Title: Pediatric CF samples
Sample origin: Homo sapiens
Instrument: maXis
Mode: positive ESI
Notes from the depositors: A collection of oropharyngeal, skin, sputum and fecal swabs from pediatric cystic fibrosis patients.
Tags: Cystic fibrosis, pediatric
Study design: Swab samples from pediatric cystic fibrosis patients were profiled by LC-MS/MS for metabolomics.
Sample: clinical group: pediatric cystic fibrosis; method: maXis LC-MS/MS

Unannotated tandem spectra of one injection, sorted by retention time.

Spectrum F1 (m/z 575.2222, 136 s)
(191.056 : 4); (233.077 : 11); (240.031 : 5); (258.897 : 6); (261.104 : 35); (262.115 : 4); (269.141 : 5); (279.078 : 5); (325.007 : 4); (337.017 : 10)
(337.103 : 100); (337.182 : 5); (338.102 : 26); (365.134 : 79); (366.134 : 24); (367.147 : 7); (376.998 : 5); (381.971 : 6); (383.163 : 4); (384.967 : 6)
(397.359 : 6); (405.024 : 5); (416.063 : 4); (417.068 : 5); (431.001 : 5); (456.684 : 6); (483.000 : 6); (544.795 : 5)

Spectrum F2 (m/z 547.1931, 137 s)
(160.988 : 2); (183.091 : 4); (197.009 : 2); (233.078 : 19); (234.075 : 5); (315.039 : 3); (322.957 : 2); (337.103 : 100); (337.271 : 2); (338.108 : 30)
(339.120 : 6); (368.971 : 2); (386.913 : 2); (409.045 : 3); (455.077 : 2); (485.142 : 2); (523.100 : 2)

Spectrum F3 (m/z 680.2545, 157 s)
(337.103 : 43); (338.106 : 12); (365.135 : 100); (365.242 : 1); (366.138 : 24); (367.143 : 3)

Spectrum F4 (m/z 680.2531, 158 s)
(243.101 : 1); (337.103 : 47); (338.108 : 7); (339.108 : 3); (365.134 : 100); (366.137 : 22); (367.142 : 4)

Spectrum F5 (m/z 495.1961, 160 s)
(105.031 : 4); (138.999 : 4); (149.056 : 4); (185.073 : 6); (186.079 : 12); (192.871 : 4); (203.044 : 4); (203.068 : 5); (205.039 : 3); (216.033 : 5)
(219.203 : 4); (222.946 : 4); (229.065 : 5); (239.055 : 5); (261.103 : 4); (267.022 : 4); (285.057 : 5); (310.896 : 3); (314.062 : 3); (337.101 : 100)
(338.105 : 15); (339.110 : 6); (341.251 : 4); (348.041 : 3); (451.504 : 4); (456.895 : 4)

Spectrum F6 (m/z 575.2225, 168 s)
(149.057 : 6); (151.039 : 9); (163.074 : 6); (195.063 : 6); (219.052 : 5); (232.060 : 8); (233.074 : 13); (243.103 : 5); (245.036 : 5); (258.174 : 6)
(261.107 : 70); (264.940 : 5); (267.048 : 4); (329.042 : 4); (337.103 : 100); (338.081 : 11); (338.107 : 13); (359.148 : 6); (362.999 : 5); (365.135 : 87)
(366.134 : 33); (373.069 : 5); (381.128 : 5); (423.129 : 5); (435.115 : 4); (442.950 : 5); (475.047 : 4); (572.287 : 6)

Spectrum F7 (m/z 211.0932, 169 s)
(60.993 : 10); (77.037 : 10); (91.054 : 10); (101.017 : 23); (105.029 : 100); (105.066 : 15); (126.050 : 12); (130.996 : 7); (134.014 : 5); (147.045 : 6)
(149.050 : 6); (150.062 : 15); (152.017 : 7); (171.011 : 6); (181.036 : 7); (187.070 : 10); (199.042 : 7); (207.043 : 6)

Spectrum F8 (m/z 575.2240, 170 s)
(149.060 : 5); (174.048 : 4); (213.103 : 6); (233.078 : 17); (243.096 : 4); (259.085 : 5); (259.115 : 6); (261.108 : 31); (262.111 : 8); (273.083 : 5)
(297.032 : 5); (305.132 : 4); (310.078 : 4); (311.082 : 4); (325.182 : 4); (337.099 : 81); (337.194 : 5); (338.107 : 19); (365.132 : 100); (365.192 : 5)
(366.139 : 18); (401.278 : 4); (412.061 : 4); (423.075 : 4); (423.281 : 5); (453.133 : 6); (485.234 : 4); (575.226 : 7)

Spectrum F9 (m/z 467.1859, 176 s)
(153.053 : 7); (162.968 : 8); (167.066 : 9); (185.075 : 8); (195.073 : 8); (207.055 : 11); (220.020 : 8); (233.077 : 13); (239.051 : 8); (251.125 : 7)
(261.109 : 8); (265.060 : 8); (267.111 : 12); (268.078 : 9); (279.134 : 7); (281.113 : 11); (284.051 : 9); (286.078 : 8); (287.118 : 10); (289.103 : 9)
(313.065 : 10); (323.135 : 12); (365.143 : 9); (382.039 : 8); (427.238 : 10); (448.283 : 8); (449.178 : 12); (467.184 : 100)

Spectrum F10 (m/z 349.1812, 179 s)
(91.048 : 7); (106.059 : 9); (106.069 : 8); (110.032 : 18); (123.025 : 9); (125.055 : 37); (137.028 : 8); (139.036 : 17); (148.024 : 8); (149.083 : 7)
(153.051 : 100); (154.058 : 96); (154.162 : 9); (155.037 : 10); (170.055 : 15); (181.034 : 8); (181.066 : 7); (185.078 : 83); (186.050 : 11); (186.081 : 16)
(188.113 : 7); (192.042 : 10); (196.045 : 10); (207.049 : 8); (225.021 : 8); (279.132 : 7); (295.191 : 7); (349.183 : 77)

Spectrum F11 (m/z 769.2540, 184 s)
(122.844 : 4); (123.042 : 15); (123.065 : 5); (137.061 : 5); (139.036 : 85); (139.064 : 5); (140.039 : 14); (147.040 : 6); (163.039 : 4); (165.054 : 11)
(166.048 : 8); (185.078 : 33); (207.060 : 11); (264.043 : 4); (271.078 : 7); (273.071 : 5); (281.100 : 5); (291.086 : 100); (292.089 : 16); (336.019 : 5)
(355.203 : 4); (398.227 : 4); (435.155 : 5); (441.181 : 6); (501.173 : 9); (517.113 : 10); (535.131 : 4); (571.106 : 6)

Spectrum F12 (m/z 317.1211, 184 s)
(105.029 : 100); (106.032 : 7); (133.059 : 4); (136.045 : 5); (137.029 : 5); (149.056 : 90); (150.059 : 14); (152.042 : 8); (153.052 : 11); (164.043 : 5)
(166.061 : 6); (167.068 : 6); (175.085 : 4); (177.050 : 5); (178.057 : 9); (179.031 : 17); (181.047 : 6); (181.082 : 9); (182.056 : 32); (183.057 : 8)
(184.066 : 5); (191.064 : 6); (193.042 : 6); (194.055 : 20); (197.078 : 6); (200.042 : 4); (205.048 : 9); (221.044 : 6)

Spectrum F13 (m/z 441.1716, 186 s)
(91.053 : 7); (106.035 : 7); (129.064 : 7); (141.050 : 8); (173.026 : 7); (185.076 : 8); (191.070 : 6); (203.068 : 14); (204.074 : 10); (211.053 : 7)
(223.059 : 10); (229.077 : 7); (231.047 : 6); (233.123 : 6); (239.088 : 8); (249.125 : 7); (251.115 : 6); (259.071 : 9); (271.098 : 10); (285.031 : 6)
(290.016 : 6); (295.111 : 7); (331.093 : 6); (351.040 : 8); (355.101 : 6); (383.163 : 6); (438.234 : 15); (441.170 : 100)

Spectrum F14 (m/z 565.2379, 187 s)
(133.080 : 1); (151.031 : 2); (181.049 : 1); (193.088 : 1); (201.009 : 1); (215.029 : 2); (215.065 : 1); (237.107 : 3); (249.107 : 2); (251.123 : 100)
(252.091 : 1); (252.124 : 12); (253.125 : 2); (268.122 : 1); (281.129 : 1); (283.145 : 2); (292.115 : 2); (312.142 : 1); (317.101 : 1); (337.045 : 1)
(337.100 : 12); (338.104 : 1); (339.102 : 2); (341.122 : 2); (351.067 : 1); (365.131 : 3); (411.091 : 2); (563.202 : 2)

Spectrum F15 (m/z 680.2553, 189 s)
(337.102 : 53); (338.105 : 9); (365.134 : 100); (365.190 : 2); (366.138 : 27); (367.140 : 5); (368.142 : 1); (409.187 : 2); (418.102 : 1); (466.179 : 1)

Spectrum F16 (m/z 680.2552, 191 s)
(163.071 : 2); (337.102 : 49); (338.108 : 13); (339.106 : 2); (365.134 : 100); (366.139 : 27); (367.140 : 3); (531.085 : 1)

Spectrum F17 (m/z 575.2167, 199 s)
(102.068 : 5); (149.052 : 10); (162.064 : 6); (167.067 : 11); (197.111 : 5); (207.120 : 6); (209.152 : 5); (213.037 : 6); (225.011 : 6); (233.074 : 15)
(255.025 : 6); (261.110 : 42); (275.097 : 6); (275.993 : 5); (302.121 : 7); (320.094 : 8); (333.055 : 5); (337.102 : 97); (338.107 : 19); (343.985 : 6)
(357.167 : 5); (365.136 : 100); (366.134 : 19); (381.103 : 5); (397.072 : 5); (399.147 : 6); (418.178 : 6); (457.137 : 5)

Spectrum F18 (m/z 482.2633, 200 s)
(91.049 : 9); (121.099 : 11); (137.054 : 16); (151.033 : 10); (191.084 : 10); (205.081 : 14); (210.067 : 10); (215.070 : 11); (221.108 : 9); (231.106 : 9)
(251.122 : 16); (263.111 : 9); (266.078 : 9); (267.151 : 86); (269.158 : 14); (271.096 : 9); (279.121 : 9); (282.137 : 13); (303.113 : 10); (320.149 : 11)
(324.063 : 10); (337.104 : 25); (337.136 : 9); (364.086 : 10); (373.194 : 11); (374.130 : 11); (382.952 : 10); (482.261 : 100)

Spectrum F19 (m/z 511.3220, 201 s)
(137.058 : 3); (151.034 : 6); (172.036 : 4); (181.046 : 4); (193.081 : 4); (206.987 : 3); (207.095 : 10); (228.066 : 3); (239.074 : 4); (249.107 : 4)
(265.070 : 5); (265.101 : 3); (265.136 : 13); (267.154 : 100); (268.157 : 13); (274.070 : 3); (285.062 : 3); (309.128 : 4); (311.138 : 3); (313.076 : 3)
(318.088 : 3); (325.090 : 4); (329.083 : 4); (337.100 : 4); (338.107 : 4); (355.095 : 3); (425.209 : 3); (479.247 : 24)

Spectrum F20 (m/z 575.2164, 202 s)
(149.059 : 13); (165.047 : 5); (181.044 : 6); (189.117 : 5); (207.100 : 8); (217.090 : 6); (243.098 : 6); (245.030 : 4); (249.114 : 8); (257.223 : 5)
(261.106 : 35); (263.084 : 6); (263.144 : 5); (265.135 : 9); (281.085 : 4); (297.113 : 5); (301.100 : 5); (337.104 : 100); (338.109 : 14); (343.029 : 5)
(365.133 : 67); (366.142 : 14); (395.069 : 9); (396.084 : 7); (413.155 : 5); (423.071 : 7); (424.075 : 7); (554.119 : 5)

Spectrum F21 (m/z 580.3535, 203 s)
(113.055 : 5); (133.081 : 4); (149.058 : 8); (167.068 : 13); (181.046 : 4); (189.089 : 5); (204.074 : 5); (207.096 : 23); (234.079 : 8); (235.093 : 5)
(243.083 : 4); (249.114 : 4); (265.137 : 50); (266.143 : 18); (267.120 : 11); (267.153 : 47); (268.156 : 10); (269.142 : 5); (320.012 : 5); (320.101 : 7)
(323.148 : 6); (337.102 : 100); (338.107 : 29); (339.109 : 13); (351.128 : 4); (366.133 : 6); (385.092 : 4); (387.144 : 5)

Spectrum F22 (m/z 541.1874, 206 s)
(151.073 : 5); (175.073 : 5); (181.046 : 14); (185.040 : 14); (195.095 : 8); (196.102 : 5); (205.043 : 9); (220.097 : 5); (234.087 : 6); (249.111 : 18)
(267.161 : 10); (269.078 : 8); (269.129 : 7); (279.113 : 4); (295.121 : 5); (295.151 : 6); (297.161 : 5); (299.146 : 4); (307.110 : 5); (329.078 : 10)
(331.149 : 5); (337.097 : 17); (397.145 : 15); (479.187 : 12); (480.190 : 6); (481.164 : 7); (539.270 : 20); (541.187 : 100)

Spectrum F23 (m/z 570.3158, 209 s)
(149.056 : 4); (161.065 : 2); (163.069 : 2); (175.115 : 3); (177.044 : 2); (181.049 : 4); (183.037 : 2); (189.085 : 5); (205.021 : 2); (219.098 : 13)
(249.109 : 47); (251.071 : 2); (252.143 : 3); (273.109 : 3); (283.151 : 6); (309.131 : 4); (314.100 : 2); (337.092 : 3); (338.108 : 4); (355.103 : 2)
(356.090 : 2); (359.096 : 2); (366.037 : 2); (373.148 : 4); (383.150 : 2); (425.978 : 2); (472.210 : 2); (570.315 : 100)

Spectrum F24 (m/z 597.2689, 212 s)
(139.072 : 7); (147.113 : 6); (181.046 : 10); (189.120 : 10); (194.119 : 6); (195.062 : 7); (197.078 : 6); (199.111 : 6); (207.134 : 6); (211.126 : 12)
(217.082 : 12); (217.118 : 16); (218.118 : 7); (235.130 : 35); (249.112 : 14); (253.136 : 21); (267.161 : 14); (281.129 : 12); (283.150 : 26); (323.139 : 6)
(325.162 : 8); (337.103 : 100); (338.108 : 36); (339.107 : 8); (351.176 : 6); (353.191 : 10); (370.128 : 10); (567.300 : 11)

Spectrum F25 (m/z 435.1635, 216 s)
(103.046 : 10); (119.000 : 9); (121.062 : 16); (161.058 : 23); (167.070 : 18); (171.064 : 10); (181.046 : 100); (182.042 : 10); (182.071 : 11); (187.076 : 19)
(199.064 : 11); (203.030 : 10); (215.027 : 12); (218.071 : 10); (219.105 : 14); (223.131 : 25); (233.078 : 17); (245.102 : 9); (249.109 : 38); (267.154 : 27)
(285.096 : 12); (285.154 : 12); (301.130 : 15); (331.206 : 11); (347.169 : 13); (351.176 : 10); (355.135 : 10); (359.072 : 10)

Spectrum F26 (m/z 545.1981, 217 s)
(109.099 : 5); (167.067 : 5); (181.048 : 5); (190.084 : 5); (220.106 : 7); (230.054 : 8); (260.183 : 7); (261.111 : 5); (266.151 : 6); (267.153 : 16)
(284.119 : 7); (294.118 : 6); (301.143 : 8); (307.156 : 9); (309.094 : 5); (326.114 : 8); (337.102 : 100); (337.158 : 6); (338.111 : 12); (357.123 : 6)
(363.148 : 7); (383.154 : 6); (385.164 : 6); (397.146 : 6); (400.133 : 5); (415.200 : 5); (423.087 : 5); (545.197 : 55)

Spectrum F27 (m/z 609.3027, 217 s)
(149.056 : 1); (160.042 : 4); (181.046 : 2); (247.111 : 1); (249.115 : 1); (261.107 : 1); (265.164 : 1); (266.142 : 1); (267.155 : 100); (268.157 : 14)
(273.059 : 1); (293.130 : 5); (309.165 : 3); (325.206 : 2); (337.102 : 2); (338.089 : 1); (347.119 : 1); (365.134 : 21); (365.201 : 1); (366.138 : 4)
(367.171 : 3); (368.211 : 1); (369.217 : 1); (381.104 : 1); (490.217 : 1); (507.164 : 1); (607.162 : 1); (607.227 : 2)

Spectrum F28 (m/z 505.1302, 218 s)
(123.073 : 11); (144.985 : 5); (147.126 : 5); (149.129 : 5); (162.025 : 5); (169.160 : 5); (181.047 : 23); (191.144 : 9); (201.008 : 6); (211.160 : 6)
(218.131 : 5); (248.110 : 6); (257.074 : 7); (261.105 : 10); (263.121 : 7); (265.135 : 14); (267.156 : 100); (268.160 : 17); (277.143 : 5); (297.092 : 8)
(305.167 : 5); (337.077 : 6); (337.108 : 8); (363.192 : 5); (365.134 : 6); (407.092 : 5); (503.199 : 6); (505.127 : 72)

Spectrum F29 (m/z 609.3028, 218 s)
(131.029 : 2); (137.055 : 2); (181.053 : 6); (249.141 : 2); (265.136 : 9); (267.154 : 100); (268.158 : 11); (273.081 : 2); (279.149 : 2); (291.122 : 3)
(293.135 : 11); (295.148 : 5); (296.115 : 2); (297.162 : 4); (307.148 : 4); (327.170 : 3); (337.101 : 9); (338.098 : 4); (365.133 : 24); (366.135 : 8)
(367.143 : 2); (367.187 : 3); (368.169 : 2); (415.142 : 2); (425.204 : 2); (442.955 : 2); (449.147 : 2); (471.104 : 2)

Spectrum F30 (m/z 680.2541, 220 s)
(133.081 : 1); (181.047 : 4); (189.094 : 1); (335.185 : 1); (337.103 : 49); (337.161 : 1); (338.106 : 7); (351.177 : 1); (365.134 : 100); (365.201 : 3)
(366.139 : 27); (367.142 : 4); (367.205 : 2)

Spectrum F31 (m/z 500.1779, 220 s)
(140.054 : 4); (148.079 : 4); (151.003 : 4); (167.111 : 6); (181.046 : 100); (182.050 : 10); (194.070 : 4); (203.198 : 4); (213.032 : 4); (219.096 : 4)
(261.109 : 10); (265.138 : 5); (267.155 : 5); (281.014 : 4); (283.088 : 5); (285.166 : 4); (286.127 : 4); (298.026 : 4); (298.087 : 4); (300.127 : 4)
(309.083 : 5); (326.095 : 4); (327.084 : 4); (327.124 : 4); (337.105 : 11); (341.241 : 4); (363.024 : 4); (385.173 : 4)

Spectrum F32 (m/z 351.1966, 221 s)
(89.058 : 35); (105.031 : 44); (119.080 : 33); (138.064 : 43); (149.061 : 57); (153.093 : 33); (160.040 : 85); (163.109 : 30); (177.059 : 44); (178.998 : 38)
(181.045 : 73); (181.080 : 40); (182.051 : 38); (215.019 : 100); (218.132 : 33); (221.075 : 50); (221.103 : 31); (234.121 : 31); (236.128 : 44); (238.036 : 33)
(267.023 : 32); (268.070 : 33); (274.050 : 33); (305.130 : 31); (327.106 : 46); (328.116 : 34); (333.244 : 32); (349.161 : 34)

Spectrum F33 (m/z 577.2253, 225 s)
(149.055 : 2); (189.050 : 2); (207.089 : 2); (225.143 : 2); (261.107 : 17); (262.111 : 2); (263.127 : 4); (265.139 : 58); (265.289 : 2); (266.139 : 6)
(267.151 : 6); (285.130 : 2); (307.147 : 5); (309.171 : 2); (320.175 : 2); (337.102 : 44); (338.105 : 9); (338.136 : 2); (339.108 : 3); (339.320 : 2)
(365.133 : 27); (366.134 : 5); (427.162 : 2); (445.188 : 4); (479.153 : 2); (562.202 : 2); (575.214 : 2); (577.226 : 100)

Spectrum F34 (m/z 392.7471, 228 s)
(123.078 : 47); (133.080 : 77); (137.057 : 77); (158.021 : 39); (163.072 : 39); (167.066 : 52); (171.070 : 41); (181.049 : 100); (193.070 : 44); (197.131 : 36)
(203.076 : 48); (211.078 : 51); (223.083 : 45); (225.056 : 40); (226.091 : 40); (231.066 : 43); (233.077 : 40); (239.049 : 53); (243.068 : 69); (247.082 : 71)
(249.146 : 45); (275.074 : 52); (277.037 : 40); (281.118 : 56); (307.084 : 38); (315.134 : 38); (337.100 : 43); (391.196 : 78)

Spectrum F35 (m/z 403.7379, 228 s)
(133.084 : 69); (155.063 : 21); (167.067 : 100); (168.070 : 61); (177.107 : 34); (203.109 : 24); (218.085 : 33); (221.134 : 44); (248.083 : 22); (251.116 : 21)
(263.100 : 32); (276.104 : 21); (279.102 : 31); (291.101 : 35); (293.083 : 24); (294.147 : 23); (311.128 : 27); (315.084 : 94); (316.092 : 31); (323.127 : 30)
(325.107 : 20); (330.108 : 64); (331.114 : 30); (337.104 : 33); (339.109 : 19); (343.117 : 21); (383.148 : 66); (384.150 : 69)

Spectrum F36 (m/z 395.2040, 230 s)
(88.920 : 8); (105.037 : 7); (137.058 : 11); (138.062 : 7); (149.092 : 7); (152.038 : 8); (165.056 : 8); (167.062 : 10); (179.029 : 10); (181.044 : 10)
(191.019 : 8); (191.067 : 7); (199.075 : 8); (207.016 : 7); (209.115 : 7); (219.080 : 7); (221.107 : 10); (222.945 : 8); (223.031 : 7); (224.092 : 7)
(247.143 : 8); (249.116 : 6); (253.076 : 10); (269.083 : 7); (291.026 : 9); (291.147 : 8); (393.178 : 11); (395.206 : 100)

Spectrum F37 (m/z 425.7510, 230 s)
(87.043 : 16); (89.057 : 93); (133.081 : 100); (149.057 : 19); (150.057 : 18); (151.035 : 17); (167.068 : 89); (168.072 : 35); (177.109 : 71); (179.101 : 20)
(180.981 : 26); (181.046 : 21); (181.084 : 32); (183.064 : 24); (185.021 : 19); (191.073 : 16); (192.073 : 52); (199.118 : 25); (209.080 : 34); (210.078 : 20)
(212.103 : 16); (221.133 : 44); (225.145 : 29); (232.061 : 23); (271.134 : 22); (285.143 : 19); (327.196 : 18); (423.233 : 23)

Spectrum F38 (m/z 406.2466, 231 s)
(80.047 : 4); (89.055 : 5); (102.064 : 3); (108.054 : 3); (117.070 : 3); (124.079 : 3); (133.082 : 11); (154.058 : 3); (163.030 : 3); (167.065 : 9)
(179.067 : 8); (184.074 : 3); (187.073 : 4); (195.063 : 3); (199.048 : 5); (217.037 : 3); (237.094 : 5); (249.149 : 3); (251.123 : 3); (263.127 : 3)
(265.106 : 3); (269.109 : 3); (272.148 : 100); (273.103 : 6); (273.149 : 24); (283.095 : 3); (389.204 : 3); (404.191 : 4)

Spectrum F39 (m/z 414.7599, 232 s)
(89.055 : 13); (133.083 : 25); (167.030 : 11); (181.049 : 10); (196.044 : 12); (207.054 : 10); (207.096 : 12); (214.148 : 11); (219.096 : 13); (227.059 : 23)
(227.089 : 11); (233.076 : 41); (234.075 : 11); (245.065 : 58); (247.057 : 13); (247.096 : 33); (256.115 : 10); (263.077 : 100); (263.123 : 15); (264.077 : 11)
(265.175 : 10); (267.127 : 12); (329.081 : 10); (331.160 : 17); (341.120 : 18); (357.166 : 15); (358.085 : 16); (363.177 : 14)

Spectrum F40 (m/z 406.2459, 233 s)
(106.067 : 5); (127.073 : 5); (133.083 : 6); (141.051 : 7); (147.034 : 5); (175.085 : 6); (181.115 : 6); (189.083 : 5); (199.033 : 5); (214.062 : 4)
(215.019 : 6); (225.143 : 31); (230.078 : 5); (233.070 : 5); (239.074 : 4); (245.065 : 5); (263.074 : 9); (264.074 : 8); (272.149 : 100); (273.152 : 32)
(283.165 : 4); (285.065 : 4); (288.128 : 4); (292.177 : 7); (293.109 : 6); (297.101 : 5); (346.126 : 4); (383.194 : 4)

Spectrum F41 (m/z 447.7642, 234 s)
(89.054 : 38); (97.027 : 16); (125.091 : 16); (131.066 : 20); (133.083 : 100); (134.092 : 20); (142.940 : 23); (177.108 : 79); (190.111 : 15); (199.122 : 17)
(208.075 : 14); (221.132 : 45); (225.069 : 14); (238.139 : 13); (239.090 : 13); (239.132 : 20); (261.107 : 80); (261.137 : 19); (263.075 : 39); (263.122 : 61)
(265.141 : 31); (267.155 : 57); (268.091 : 37); (284.176 : 13); (298.063 : 14); (315.095 : 14); (433.177 : 21); (446.225 : 21)

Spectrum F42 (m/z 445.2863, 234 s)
(89.054 : 26); (98.974 : 10); (133.083 : 100); (142.932 : 14); (177.109 : 44); (181.125 : 10); (201.161 : 12); (211.085 : 16); (221.133 : 16); (227.152 : 10)
(233.073 : 50); (233.109 : 12); (249.105 : 12); (261.108 : 37); (262.112 : 18); (263.078 : 18); (264.122 : 15); (265.136 : 14); (265.167 : 14); (268.088 : 12)
(281.097 : 20); (283.173 : 14); (350.699 : 10); (355.162 : 11); (389.166 : 14); (428.277 : 13); (443.186 : 10); (443.335 : 18)

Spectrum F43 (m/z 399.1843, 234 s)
(149.056 : 3); (175.077 : 4); (185.101 : 2); (191.076 : 9); (192.077 : 3); (193.070 : 15); (194.068 : 3); (203.107 : 3); (209.047 : 3); (211.049 : 2)
(211.086 : 59); (212.084 : 10); (213.079 : 9); (225.032 : 2); (229.090 : 91); (230.092 : 19); (231.086 : 11); (245.063 : 4); (247.099 : 100); (248.100 : 22)
(249.097 : 9); (250.096 : 3); (263.074 : 3); (265.140 : 3); (381.173 : 15); (382.172 : 5); (397.225 : 4); (399.186 : 15)

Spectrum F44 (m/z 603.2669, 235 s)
(181.044 : 3); (190.053 : 1); (227.056 : 9); (228.059 : 3); (233.071 : 2); (245.066 : 31); (246.071 : 4); (263.078 : 81); (264.081 : 8); (265.081 : 3)
(281.085 : 8); (291.117 : 3); (337.101 : 2); (349.201 : 1); (365.137 : 8); (366.138 : 2); (367.137 : 1); (369.147 : 2); (397.162 : 1); (399.108 : 2)
(399.185 : 2); (415.162 : 100); (415.234 : 2); (416.167 : 18); (417.162 : 4); (433.170 : 8); (434.173 : 2); (455.188 : 2)

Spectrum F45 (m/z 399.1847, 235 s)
(109.060 : 3); (148.052 : 3); (149.092 : 5); (155.054 : 4); (169.050 : 3); (175.080 : 3); (191.076 : 7); (193.069 : 18); (195.068 : 4); (206.050 : 3)
(211.088 : 53); (212.077 : 7); (219.092 : 3); (221.115 : 5); (227.052 : 4); (229.089 : 100); (230.056 : 5); (230.090 : 17); (231.089 : 13); (245.071 : 7)
(247.100 : 91); (248.104 : 15); (249.097 : 8); (283.125 : 3); (381.173 : 10); (382.188 : 4); (397.178 : 3); (399.191 : 11)

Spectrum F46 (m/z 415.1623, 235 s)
(107.080 : 3); (149.058 : 4); (153.073 : 4); (165.016 : 5); (167.067 : 7); (171.031 : 3); (189.040 : 8); (201.021 : 3); (201.046 : 3); (203.045 : 3)
(207.053 : 6); (209.046 : 23); (217.066 : 3); (227.058 : 59); (228.057 : 5); (229.085 : 5); (233.073 : 19); (233.110 : 12); (233.195 : 3); (245.068 : 100)
(246.068 : 6); (261.036 : 6); (263.078 : 69); (264.084 : 11); (279.054 : 3); (281.083 : 4); (305.090 : 4); (413.211 : 3)

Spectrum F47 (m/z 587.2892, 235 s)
(161.068 : 4); (181.045 : 3); (207.069 : 3); (227.057 : 4); (229.090 : 6); (245.065 : 5); (247.098 : 12); (247.132 : 6); (263.076 : 13); (269.092 : 3)
(277.111 : 3); (299.137 : 3); (335.141 : 4); (337.105 : 12); (343.128 : 3); (345.133 : 4); (381.172 : 16); (382.174 : 4); (383.180 : 3); (399.184 : 100)
(400.188 : 34); (401.192 : 11); (403.192 : 3); (414.720 : 3); (415.165 : 13); (456.136 : 3); (501.224 : 3); (584.406 : 3)

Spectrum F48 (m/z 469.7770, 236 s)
(87.048 : 5); (89.057 : 15); (89.107 : 8); (133.082 : 100); (134.083 : 9); (144.073 : 8); (146.090 : 8); (175.098 : 7); (177.109 : 24); (178.112 : 5)
(188.102 : 5); (195.109 : 8); (221.134 : 9); (233.077 : 7); (245.065 : 9); (247.079 : 5); (249.102 : 5); (261.110 : 9); (265.148 : 5); (267.155 : 7)
(268.093 : 5); (283.181 : 9); (288.121 : 5); (309.117 : 5); (386.103 : 5); (419.249 : 7); (467.194 : 7); (467.254 : 13)

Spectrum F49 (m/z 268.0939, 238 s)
(98.970 : 33); (105.032 : 19); (107.043 : 100); (108.084 : 17); (111.039 : 16); (122.099 : 18); (135.074 : 17); (151.112 : 17); (153.003 : 20); (156.068 : 17)
(158.994 : 70); (159.078 : 17); (161.091 : 19); (171.070 : 18); (175.067 : 20); (179.098 : 16); (189.047 : 17); (197.004 : 21); (199.029 : 18); (206.049 : 17)
(211.080 : 23); (215.014 : 30); (220.092 : 19); (221.110 : 22); (225.039 : 40); (247.087 : 17); (249.144 : 48); (263.082 : 26)

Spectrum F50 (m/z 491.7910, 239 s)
(89.054 : 55); (123.039 : 59); (132.046 : 16); (133.081 : 43); (145.083 : 18); (166.084 : 19); (175.094 : 18); (177.109 : 100); (181.045 : 17); (185.077 : 22)
(191.102 : 15); (221.134 : 26); (233.077 : 84); (257.102 : 18); (265.166 : 15); (279.116 : 46); (279.151 : 49); (281.134 : 58); (281.168 : 41); (283.173 : 59)
(297.144 : 32); (309.172 : 17); (319.099 : 29); (327.199 : 21); (337.108 : 21); (352.158 : 17); (388.106 : 28); (403.206 : 16)

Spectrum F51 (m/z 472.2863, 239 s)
(89.055 : 5); (149.058 : 4); (163.035 : 3); (185.065 : 3); (215.021 : 4); (215.045 : 3); (218.098 : 3); (233.075 : 53); (234.079 : 11); (261.108 : 100)
(261.197 : 3); (262.110 : 22); (263.122 : 75); (263.204 : 3); (264.126 : 10); (265.138 : 27); (267.123 : 3); (268.096 : 7); (283.026 : 11); (283.176 : 5)
(286.178 : 4); (288.085 : 4); (288.122 : 3); (309.106 : 3); (364.136 : 10); (371.079 : 5); (386.138 : 3); (437.129 : 4)
